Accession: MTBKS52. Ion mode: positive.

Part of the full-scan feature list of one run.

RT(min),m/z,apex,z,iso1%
7.72,141.968,4.7e1,-,-
7.72,100.505,1.7e1,-,-
7.72,277.206,1.0e1,-,-
7.75,113.017,1.1e1,-,-
7.76,130.972,7.7e1,-,-
7.76,127.969,8.1e0,-,-
7.77,172.984,9.1e0,-,-
7.79,145.933,1.9e1,-,-
7.79,117.938,1.5e1,-,-
7.80,1028.458,4.1e0,-,-
7.81,125.964,5.1e0,-,-
7.83,112.521,7.1e0,-,-
7.84,114.065,7.1e0,-,-
7.85,158.005,6.9e0,-,-
7.86,151.951,3.5e0,-,-
7.87,128.955,7.9e1,-,-
7.87,141.966,7.4e1,-,-
7.88,110.020,3.1e1,-,-
7.89,100.506,2.0e1,-,-
7.89,117.943,1.1e1,-,-
7.92,115.965,2.9e1,-,-
7.92,154.998,2.1e1,-,-
7.92,283.247,7.4e1,-,-
7.92,682.282,3.6e1,-,-
7.93,602.355,6.5e1,-,-
7.93,608.308,5.0e1,-,-
7.93,1186.685,1.3e1,-,-
7.94,641.235,3.1e1,-,-
7.94,154.990,3.0e1,-,-
7.94,566.314,1.9e1,-,-
7.94,620.224,1.6e1,-,-
7.95,513.286,6.3e1,-,-
7.95,302.256,3.3e1,-,-
7.95,605.305,2.7e1,-,-
7.95,637.245,2.7e1,-,-
7.95,100.511,2.6e1,-,-
7.96,259.894,7.6e0,-,-
7.97,169.988,2.3e1,-,-
7.97,113.011,1.0e1,-,-
7.97,547.293,4.4e1,-,-
